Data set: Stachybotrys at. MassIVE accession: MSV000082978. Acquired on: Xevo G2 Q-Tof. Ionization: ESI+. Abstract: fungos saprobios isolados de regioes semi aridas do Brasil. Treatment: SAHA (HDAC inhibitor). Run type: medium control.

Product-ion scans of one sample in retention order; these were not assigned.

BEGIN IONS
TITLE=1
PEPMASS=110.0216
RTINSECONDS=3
55.9340 25
72.9371 12
77.9990 11
81.9370 8
86.0051 8
87.0037 100
90.9475 23
96.0094 54
97.0087 8
99.9481 51
100.9435 8
105.0147 9
106.0162 5
110.0196 8
END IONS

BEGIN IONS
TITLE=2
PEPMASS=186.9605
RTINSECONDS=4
72.9362 72
90.9475 28
97.9679 100
113.9642 73
114.9709 31
116.9726 32
117.9789 33
118.9420 21
119.9752 27
131.9728 29
136.9535 55
153.9595 31
163.9396 27
181.9518 23
END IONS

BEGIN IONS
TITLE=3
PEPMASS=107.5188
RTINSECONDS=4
55.9343 24
70.9423 10
72.9367 15
77.0012 11
77.9999 9
86.0070 32
87.0047 100
90.9475 32
94.0145 10
95.0117 31
96.0090 48
97.9519 12
99.0126 10
99.9486 79
END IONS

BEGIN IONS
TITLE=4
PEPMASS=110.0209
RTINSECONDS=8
55.9345 33
57.9346 6
72.9373 22
77.9982 12
86.0068 9
87.0038 100
90.9480 24
96.0090 76
97.0095 9
99.0122 5
99.9482 67
105.0135 9
106.0162 7
110.0205 12
END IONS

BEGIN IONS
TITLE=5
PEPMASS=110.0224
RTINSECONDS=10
55.9344 31
72.9370 14
77.9981 10
86.0064 7
87.0040 100
88.0050 9
90.9470 19
95.0102 9
96.0090 48
97.0099 14
99.0142 7
99.9476 63
105.0137 8
110.0198 12
END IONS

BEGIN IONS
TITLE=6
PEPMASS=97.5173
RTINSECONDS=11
55.9349 100
56.9413 16
72.9368 68
81.9370 19
83.0026 11
86.0040 10
87.0033 86
87.0688 9
88.0065 10
88.9537 9
89.9626 12
90.9484 79
94.0099 8
96.0087 40
END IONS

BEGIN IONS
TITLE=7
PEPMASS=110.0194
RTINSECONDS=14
55.9344 28
57.9348 8
72.9369 18
77.9984 8
81.9365 8
82.9965 6
86.0067 13
87.0038 100
88.0054 6
90.9475 23
96.0085 73
99.9481 60
106.0161 10
110.0191 7
END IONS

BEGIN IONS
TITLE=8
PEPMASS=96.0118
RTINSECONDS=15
55.9341 79
56.9426 54
57.0543 24
70.9471 19
72.9363 66
77.9971 26
79.0324 24
81.9366 32
86.9461 28
87.9665 24
88.9538 25
89.0403 32
90.9462 100
96.0100 30
END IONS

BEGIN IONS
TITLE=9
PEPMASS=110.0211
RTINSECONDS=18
55.9345 37
72.9374 11
77.9990 14
81.9377 8
86.0057 6
87.0037 100
88.9529 6
90.9481 27
96.0094 70
97.0108 5
99.9480 75
105.0154 6
106.0153 8
110.0211 12
END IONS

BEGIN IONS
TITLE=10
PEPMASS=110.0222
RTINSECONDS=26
55.9345 37
57.9354 8
72.9373 24
77.9990 10
81.9362 10
86.0058 9
87.0036 100
88.0040 7
90.9472 25
96.0087 63
97.0104 9
99.9479 53
100.9430 11
110.0210 16
END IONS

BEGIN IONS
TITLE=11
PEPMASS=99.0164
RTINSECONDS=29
55.9349 99
57.9339 23
69.0305 8
72.9367 76
77.9971 9
80.9386 6
81.9388 14
87.0037 90
88.9518 9
90.9470 100
91.0280 9
96.0100 42
97.0100 6
99.0127 12
END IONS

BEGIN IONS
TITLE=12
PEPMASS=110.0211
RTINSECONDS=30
55.9343 28
57.9351 6
72.9370 32
77.9984 9
81.9370 10
86.0065 10
87.0033 100
90.9471 34
95.0108 10
96.0086 85
97.0095 9
99.9476 67
106.0146 7
110.0199 13
END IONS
